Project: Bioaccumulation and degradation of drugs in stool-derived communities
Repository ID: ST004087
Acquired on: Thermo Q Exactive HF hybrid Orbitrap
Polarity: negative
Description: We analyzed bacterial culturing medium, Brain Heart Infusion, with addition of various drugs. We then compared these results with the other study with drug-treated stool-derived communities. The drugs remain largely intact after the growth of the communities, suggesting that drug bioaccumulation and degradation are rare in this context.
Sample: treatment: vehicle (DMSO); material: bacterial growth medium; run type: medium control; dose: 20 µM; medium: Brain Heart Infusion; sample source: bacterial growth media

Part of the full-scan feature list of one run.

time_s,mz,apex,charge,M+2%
181,324.529,4.8e5,2,-
181,268.105,3.5e5,-,-
181,246.073,3.5e5,-,-
181,303.168,2.4e5,-,-
181,361.045,2.4e5,-,-
181,161.093,2.4e5,-,-
181,521.739,2.3e5,2,-
181,477.148,1.6e5,-,-
181,661.311,1.6e5,2,-
181,228.063,1.5e5,-,-
181,473.092,1.5e5,-,-
181,359.169,1.5e5,-,-
181,386.278,1.3e5,-,-
181,414.284,1.3e5,-,-
181,190.969,6.5e5,-,-
181,273.157,4.6e5,1,-
181,652.344,2.2e5,1,-
181,487.211,1.5e5,2,-
181,650.066,1.4e5,-,-
181,513.124,1.2e5,-,-
182,301.163,5.6e5,1,-
182,260.137,5.2e5,-,-
182,395.241,3.8e5,1,-
182,203.103,3.5e5,-,-
182,589.280,2.6e5,2,-
182,616.295,1.6e5,-,-
182,620.218,1.4e5,-,-
182,191.003,1.3e5,-,-
182,85.028,1.3e5,-,-
182,259.141,8.1e5,1,-
182,333.060,7.7e5,-,-
182,288.132,4.6e5,-,-
182,287.148,2.4e5,-,-
182,184.001,2.1e5,-,-
182,405.127,1.7e5,-,-
182,333.178,1.6e5,-,-
182,319.037,1.5e5,-,-
182,403.184,1.2e5,-,-
183,402.200,7.6e5,1,-
183,515.320,3.3e5,1,-
183,361.173,3.1e5,-,-
183,360.189,1.8e5,-,-
183,307.151,1.4e6,1,2
183,621.202,5.3e5,1,-
183,389.168,2.4e5,-,-
183,606.075,1.9e5,-,-
183,564.180,1.8e5,-,-
183,549.181,5.2e5,1,-
183,347.157,4.6e5,1,-
183,324.037,3.5e5,2,-
183,388.184,2.7e5,-,-
183,338.067,2.2e5,-,-
183,375.152,1.9e5,-,-
183,492.159,1.7e5,1,-
184,158.978,6.2e5,-,-
184,578.689,3.8e5,2,-
184,458.078,1.4e5,-,-
184,113.936,7.6e5,-,-
184,344.040,3.1e5,-,-
184,195.859,2.4e5,-,-
184,79.956,1.8e5,-,-
185,210.904,1.2e6,-,-
185,196.923,9.8e5,-,-
185,68.995,5.7e5,-,-
185,288.987,4.8e5,-,-
185,173.926,4.4e5,-,-
185,97.959,3.4e5,-,-
185,196.931,2.2e5,-,-
185,99.925,1.3e5,-,-
185,111.008,1.4e6,-,-
185,158.978,1.0e6,1,15
185,196.885,2.4e5,-,-
185,356.990,2.3e5,-,-
185,164.934,1.4e5,-,-
185,174.937,1.4e5,-,-
185,116.071,1.1e6,-,-
185,282.157,6.2e5,1,-
185,259.023,5.8e5,-,-
185,421.076,4.0e5,1,-
185,216.909,2.9e5,-,-
186,89.024,6.7e5,-,-
186,350.103,4.8e5,1,-
186,273.193,4.2e5,1,-
186,301.199,3.3e5,-,-
186,618.673,1.5e5,2,-
186,458.030,1.4e5,-,-
186,489.055,1.6e5,-,-
187,146.938,7.1e5,-,-
187,457.539,2.3e5,-,-
187,530.295,1.5e5,1,-
188,477.541,2.6e5,1,-
189,477.050,2.9e5,-,-
189,111.008,1.0e6,-,-
189,68.995,7.6e5,-,-
189,497.053,1.8e5,2,-
189,191.068,6.0e5,-,-
190,89.024,6.7e5,-,-
190,146.938,1.0e6,-,-
190,191.071,2.2e5,-,-
190,87.008,3.1e5,-,-
191,116.071,9.8e5,1,-
192,128.035,1.1e6,-,-
192,89.024,7.4e5,-,-
192,118.050,4.2e5,-,-
192,191.011,2.4e5,-,-
192,116.928,6.5e5,-,-
192,96.959,4.2e5,-,-
192,146.938,1.1e6,-,-
193,190.969,3.3e5,-,-
193,194.946,1.3e5,-,-
193,61.987,4.9e5,-,-
193,87.008,2.7e5,-,-
193,102.948,2.1e5,-,-
194,116.071,9.4e5,-,-
194,116.928,7.6e5,-,-
194,68.995,8.2e5,-,-
194,146.938,1.1e6,-,-
194,188.933,1.2e5,-,-
195,68.995,7.6e5,-,-
195,89.024,6.7e5,-,-
195,187.941,3.7e5,-,-
195,235.926,2.0e5,-,-
195,116.071,8.5e5,-,-
196,116.928,7.9e5,-,-
196,68.995,9.2e5,-,-
196,116.071,9.0e5,-,-
197,111.008,5.4e5,-,-
197,320.887,1.5e5,-,-
198,128.035,1.0e6,-,-
198,68.995,9.9e5,-,-
198,118.050,3.6e5,1,-
198,232.931,1.9e5,-,-
198,293.049,1.2e5,-,-
198,89.024,7.0e5,-,-
198,191.069,2.4e5,-,-
198,146.938,1.1e6,-,-
200,230.956,1.4e5,-,-
200,128.035,9.6e5,-,-
200,289.937,4.5e5,-,-
200,178.977,1.4e5,-,-
200,133.013,1.5e5,-,-
200,154.974,1.8e5,-,-
202,191.067,2.0e5,-,-
202,180.973,5.3e5,1,-
203,116.071,8.2e5,-,-
203,129.055,2.8e5,-,-
203,190.969,2.0e5,-,-
203,116.928,9.2e5,-,-
204,146.938,9.9e5,-,-
204,128.035,1.0e6,-,-
204,116.928,1.1e6,-,-
204,113.007,1.8e5,-,-
204,132.867,1.2e5,-,-
205,146.938,9.4e5,-,-
205,89.024,7.7e5,-,-
205,75.008,1.8e5,-,-
205,190.972,1.8e5,-,-
206,116.071,9.0e5,-,-
206,111.008,3.8e5,-,-
207,264.882,1.3e5,-,-
207,115.920,3.2e5,-,-
208,68.995,1.1e6,-,-
208,116.071,8.6e5,-,-
209,115.920,5.1e5,-,-
210,113.007,1.9e5,-,-
211,61.988,8.4e5,-,-
211,89.024,7.4e5,-,-
211,196.894,4.2e5,-,-
211,113.988,2.1e5,-,-
212,128.035,1.0e6,-,-
212,100.933,7.1e5,-,-
212,116.071,8.7e5,-,-
212,173.926,4.3e5,-,-
213,171.910,3.1e5,-,-
213,146.938,8.1e5,-,-
213,115.920,8.6e5,-,-
214,180.899,1.4e5,-,-
215,100.933,8.4e5,-,-
215,299.919,2.1e5,-,-
216,112.962,2.0e5,-,-
216,144.923,5.3e5,-,-
216,116.071,9.2e5,-,-
216,115.920,9.2e5,-,-
216,99.925,2.4e5,-,-
216,78.958,1.4e5,-,-
217,128.035,1.0e6,-,-
217,117.928,2.9e5,-,-
217,113.006,2.0e5,-,-
217,114.933,1.4e5,-,-
217,192.928,1.2e5,-,-
218,258.916,2.0e5,-,-
220,111.008,2.4e5,-,-
220,113.007,2.0e5,-,-
221,116.071,9.1e5,-,-
221,68.995,8.8e5,-,-
222,181.947,1.6e5,-,-
222,310.979,1.3e5,-,-
222,112.964,1.8e5,-,-
222,96.969,1.4e6,-,-
222,164.956,3.6e5,-,-
223,128.035,1.0e6,-,-
223,116.071,9.4e5,-,-
223,197.963,4.8e5,-,-
223,187.861,1.3e5,-,-
224,154.928,1.2e5,-,-
224,96.969,1.3e6,-,-
224,61.987,1.0e6,-,-
225,162.839,1.4e5,-,-
225,248.960,1.7e5,-,-
225,115.920,6.6e5,-,-
226,128.035,1.0e6,-,-
226,146.965,6.5e5,-,-
226,118.050,3.1e5,1,-
226,117.019,3.0e5,-,-
226,100.933,6.1e5,-,-
226,111.008,2.2e5,-,-
226,232.944,1.4e5,-,-
226,119.946,1.3e5,-,-
227,96.969,1.2e6,-,-
227,102.956,1.4e5,-,-
227,275.998,1.2e5,-,-
227,160.841,1.4e5,-,-
